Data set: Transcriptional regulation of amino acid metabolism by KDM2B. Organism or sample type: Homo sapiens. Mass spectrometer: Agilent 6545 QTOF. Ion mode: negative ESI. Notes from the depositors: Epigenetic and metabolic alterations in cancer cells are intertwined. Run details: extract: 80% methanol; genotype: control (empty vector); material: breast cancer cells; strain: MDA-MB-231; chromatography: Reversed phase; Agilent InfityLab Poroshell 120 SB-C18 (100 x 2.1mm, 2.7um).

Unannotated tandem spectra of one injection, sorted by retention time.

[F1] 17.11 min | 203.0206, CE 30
<mzs>129.0198 130.0166 157.0152 158.0108</mzs>
<intensities>0.08 0.18 0.35 1.00</intensities>

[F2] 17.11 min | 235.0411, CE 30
<mzs>71.9258 75.0629 89.0032 102.0036 102.9997 103.9180 104.0196 105.0159 127.0168 131.0123 145.0285 150.9999 159.0065 170.9858 174.0222 175.0193 188.0388 189.0361 191.0166 194.9863 214.9948 217.0332 218.0311 235.0434</mzs>
<intensities>0.06 0.04 0.22 0.18 1.00 0.05 0.10 0.07 0.05 0.08 0.08 0.12 0.12 0.14 0.17 0.04 0.38 0.88 0.07 0.16 0.26 0.35 0.49 0.15</intensities>

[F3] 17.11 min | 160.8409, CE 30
<mzs>85.9367 87.0052 99.0434 104.0196 105.0159 116.9274 129.0199 131.0123 131.9835 132.9799 160.8403</mzs>
<intensities>0.01 0.02 0.02 0.02 0.03 0.02 0.01 0.02 0.03 0.08 1.00</intensities>

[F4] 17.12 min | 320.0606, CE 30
<mzs>51.0230 80.9640 130.0167 131.0121 143.8398 144.0314 145.0285 173.0270 174.0245 175.0195 188.0392 189.0357 190.1606 194.9888 210.1848 214.9943 236.9934 243.0308 258.0454 260.9997 264.2411 275.0573 276.0550 278.9842 287.0396 288.0345 289.0334 301.0522 302.0497 303.0488</mzs>
<intensities>0.09 0.14 0.26 0.43 0.08 0.08 0.09 0.21 0.86 1.00 0.41 0.57 0.08 0.11 0.09 0.23 0.11 0.08 0.09 0.10 0.10 0.11 0.35 0.12 0.11 0.42 0.15 0.29 0.99 0.24</intensities>

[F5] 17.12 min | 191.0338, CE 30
<mzs>58.9932 87.9238 102.9472 103.9190 146.9372</mzs>
<intensities>0.05 0.05 1.00 0.05 0.34</intensities>

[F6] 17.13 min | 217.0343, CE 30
<mzs>86.0085 87.0051 143.0351 144.0314 152.9959 171.0306 172.0274 199.0232 200.0189 217.0329</mzs>
<intensities>0.07 0.06 0.03 0.09 0.01 0.10 0.30 0.02 0.03 1.00</intensities>

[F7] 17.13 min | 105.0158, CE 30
<mzs>58.9266 59.5942 72.5946</mzs>
<intensities>0.92 0.89 1.00</intensities>

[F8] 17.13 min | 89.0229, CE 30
<mzs>88.1408 89.0233</mzs>
<intensities>0.11 1.00</intensities>

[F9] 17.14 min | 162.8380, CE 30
<mzs>51.9203 61.0087 88.0075 89.0034 92.9947 116.9982 118.9919 130.0153 131.0123 142.9912 144.0314 162.8380</mzs>
<intensities>0.01 0.02 0.02 0.05 0.04 0.02 0.17 0.03 0.04 0.07 0.02 1.00</intensities>

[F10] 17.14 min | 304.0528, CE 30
<mzs>119.0941 129.0199 130.0158 131.0121 144.0318 145.0285 154.9915 158.0486 159.0445 172.0296 173.0270 174.0242 175.0193 181.0084 201.0132 215.9663 216.9874 220.9830 234.1845 243.0308 244.9831 258.0415 260.0465 261.0437 262.0387 264.9924 282.9779 286.0409 287.0394</mzs>
<intensities>0.05 0.10 0.24 0.24 0.33 0.31 0.06 0.08 0.13 0.12 0.85 1.00 0.18 0.09 0.07 0.05 0.08 0.11 0.14 0.14 0.10 0.07 0.13 0.22 0.09 0.14 0.06 0.49 0.82</intensities>

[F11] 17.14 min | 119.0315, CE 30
<mzs>59.6663 83.2595 88.2854 106.3399 115.0354</mzs>
<intensities>0.88 1.00 0.87 0.95 0.95</intensities>

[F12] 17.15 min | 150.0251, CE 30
<mzs>68.9943 78.9987 104.0196 105.0159 122.9967 130.0153 131.0120</mzs>
<intensities>0.06 0.07 0.69 1.00 0.06 0.23 0.43</intensities>

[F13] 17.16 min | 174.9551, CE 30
<mzs>118.9648 146.9608 154.9917 160.9763 174.9558</mzs>
<intensities>0.08 1.00 0.09 0.11 0.15</intensities>

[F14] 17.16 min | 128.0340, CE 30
<mzs>109.8572 128.0345</mzs>
<intensities>0.48 1.00</intensities>

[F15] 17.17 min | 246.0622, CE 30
<mzs>68.9943 86.0093 87.0052 100.0249 101.0209 102.0036 115.0191 130.9910 142.9229 172.0296 173.0270 176.9971 180.9877 184.8784 198.9984 200.0248 201.0213 204.9881 216.0386 217.0329 218.0311 219.0300 224.9972 226.9918 246.0632</mzs>
<intensities>0.03 0.04 0.05 0.04 0.06 0.03 0.04 0.04 0.02 0.05 0.17 0.04 0.14 0.03 0.03 0.08 0.26 0.08 0.03 0.09 0.09 0.05 0.04 0.03 1.00</intensities>

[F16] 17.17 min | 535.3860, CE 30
<mzs>94.9789 99.0509 102.0603 279.2408 286.0826 422.5011 489.3791 490.3776</mzs>
<intensities>0.22 0.06 0.06 0.07 0.07 0.07 1.00 0.17</intensities>

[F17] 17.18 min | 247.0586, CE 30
<mzs>72.9449 87.0052 94.9938 101.0209 102.0036 102.9998 112.9837 115.0190 116.0189 117.0162 119.0103 125.1424 130.0167 130.9910 156.0123 173.0272 174.0223 176.9971 178.9927 180.9900 184.0017 185.8743 201.0217 202.0173 206.9875 216.0356 217.0329 218.0309 219.0294 220.0296 226.9918 247.0583</mzs>
<intensities>0.03 0.07 0.03 0.06 0.09 0.08 0.03 0.04 0.04 0.03 0.03 0.03 0.06 0.10 0.05 0.41 0.53 0.08 0.03 0.03 0.03 0.04 0.41 0.74 0.10 0.03 0.09 0.19 0.14 0.11 0.10 1.00</intensities>

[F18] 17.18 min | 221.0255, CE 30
<mzs>58.9931 89.0035 92.9947 103.9190 113.0008 130.0153 131.0123 144.0314 145.0283 154.9915 174.0238 175.0189 176.0185 177.8444 184.8784 185.8743 191.0141 203.0149</mzs>
<intensities>0.04 0.24 0.04 0.04 0.03 0.07 0.23 0.06 0.17 0.08 0.34 1.00 0.08 0.07 0.05 0.31 0.10 0.04</intensities>

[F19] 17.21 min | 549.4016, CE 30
<mzs>60.0643 204.0753 503.3928 504.4013</mzs>
<intensities>0.28 0.31 1.00 0.50</intensities>

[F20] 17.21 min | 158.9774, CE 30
<mzs>86.9921 102.9868 114.9874 130.0166 131.0122</mzs>
<intensities>0.03 0.06 0.11 0.38 1.00</intensities>

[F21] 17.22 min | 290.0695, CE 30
<mzs>129.0199 130.0153 131.0124 143.0350 144.0314 145.0285 158.0467 159.0445 186.9968 199.9658 204.9881 207.0044 228.9901 230.9883 244.0257 245.0667 246.0629 247.0585 248.9960 258.0415 259.0391 270.9797 273.0521 290.0709</mzs>
<intensities>0.07 0.51 0.58 0.12 0.77 1.00 0.08 0.10 0.20 0.04 0.04 0.05 0.09 0.03 0.08 0.08 0.22 0.12 0.04 0.07 0.05 0.04 0.04 0.05</intensities>

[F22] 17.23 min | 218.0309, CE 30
<mzs>70.9777 86.0085 87.0052 143.0348 144.0315 145.0286 171.0303 172.0275 173.0226 200.0194 201.0159 218.0311</mzs>
<intensities>0.01 0.02 0.08 0.01 0.07 0.06 0.02 0.22 0.24 0.02 0.01 1.00</intensities>

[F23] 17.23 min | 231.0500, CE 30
<mzs>86.0085 87.0049 97.0236 99.9245 101.0209 115.9194 116.9946 130.9910 143.9511 144.9225 185.8743 187.8703 190.9915 199.0250 200.0194 210.9993 213.0402 214.0377 231.0515</mzs>
<intensities>0.07 0.05 0.01 0.04 0.04 0.03 0.01 0.01 0.01 0.01 0.01 0.04 0.03 0.01 0.01 0.02 0.01 0.02 1.00</intensities>

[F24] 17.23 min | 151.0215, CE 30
<mzs>76.9566 86.0403 104.0196 105.0158 116.0556 130.0153 131.0122</mzs>
<intensities>0.04 0.04 0.13 1.00 0.04 0.11 0.36</intensities>

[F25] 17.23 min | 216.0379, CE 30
<mzs>50.0045 85.0125 86.0086 87.0052 96.9747 113.0031 131.0123 133.0091 143.0345 152.9959 170.0333 171.0305 176.9949 197.0032 198.0274 199.0224 216.0385</mzs>
<intensities>0.01 0.02 0.12 0.04 0.02 0.02 0.02 0.04 0.12 0.03 0.03 0.35 0.02 0.04 0.03 0.06 1.00</intensities>

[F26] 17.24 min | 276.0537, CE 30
<mzs>129.0196 130.0153 131.0123 144.0314 145.0284 192.9901 231.0514 232.0474 233.0427 244.0256 258.0452 259.0388 276.0549</mzs>
<intensities>0.08 0.64 1.00 0.32 0.45 0.05 0.07 0.28 0.15 0.04 0.08 0.04 0.09</intensities>

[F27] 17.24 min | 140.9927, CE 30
<mzs>55.2621 56.3860 57.7817 62.5661 70.3324 92.6791 95.9538 102.6497 116.8950</mzs>
<intensities>0.22 0.22 0.19 0.19 1.00 0.20 0.18 0.22 0.22</intensities>

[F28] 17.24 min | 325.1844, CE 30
<mzs>60.0793 89.1062 110.0037 184.8283 190.9940 233.1444 244.9831 264.9883 284.9979 304.9808 325.1831</mzs>
<intensities>0.01 0.01 0.01 0.01 0.01 0.01 0.02 0.02 0.02 0.06 1.00</intensities>

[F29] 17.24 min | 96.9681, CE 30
<mzs>78.9575</mzs>
<intensities>1.00</intensities>

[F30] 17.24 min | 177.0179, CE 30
<mzs>54.9309 62.9874 75.0247 87.0052 92.9945 102.0036 113.0007 129.9998 131.0129 132.0118 141.8673 144.0314 145.0285 147.0066 177.0172</mzs>
<intensities>0.07 0.09 0.11 0.11 1.00 0.07 0.91 0.11 0.40 0.54 0.21 0.07 0.11 0.09 0.54</intensities>

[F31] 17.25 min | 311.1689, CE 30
<mzs>183.0114 290.9821 311.1696</mzs>
<intensities>0.01 0.01 1.00</intensities>

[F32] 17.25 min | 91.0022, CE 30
<mzs>57.0406 72.0991 80.0588</mzs>
<intensities>0.52 1.00 0.50</intensities>

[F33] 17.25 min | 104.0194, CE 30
<mzs>51.6679 52.7644 70.3629 70.6718</mzs>
<intensities>0.20 0.24 1.00 0.25</intensities>

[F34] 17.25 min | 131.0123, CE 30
<mzs>62.1286 63.4834 68.1444 107.7337 109.7623</mzs>
<intensities>0.89 0.95 0.92 1.00 0.95</intensities>

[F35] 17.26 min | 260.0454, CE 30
<mzs>128.0235 129.0198 130.0167 131.0123 216.0386 217.0327 218.0310 242.0343 243.0304 260.0464</mzs>
<intensities>0.05 0.57 1.00 0.27 0.11 0.25 0.09 0.06 0.12 0.07</intensities>

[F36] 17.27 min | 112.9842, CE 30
<mzs>68.9943 71.9808 112.9849</mzs>
<intensities>1.00 0.03 0.05</intensities>

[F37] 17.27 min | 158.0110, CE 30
<mzs>102.9870 105.0158 114.9875 129.0199 130.0153 131.0124 158.0109</mzs>
<intensities>0.07 0.03 0.12 0.11 1.00 0.98 0.28</intensities>

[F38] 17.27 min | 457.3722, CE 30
<mzs>295.2471 313.2574 331.2685 332.2716 367.3051 368.3094 385.3156 386.3151 457.3708</mzs>
<intensities>0.08 0.20 0.22 0.03 0.07 0.02 0.55 0.08 1.00</intensities>

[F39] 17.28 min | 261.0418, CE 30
<mzs>129.0198 130.0166 131.0123 217.0328 218.0310 219.0266 243.0307 244.0258 261.0435</mzs>
<intensities>0.27 1.00 0.60 0.16 0.27 0.04 0.10 0.08 0.11</intensities>

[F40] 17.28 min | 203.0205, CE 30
<mzs>129.0199 130.0167 157.0152 158.0108</mzs>
<intensities>0.07 0.18 0.36 1.00</intensities>
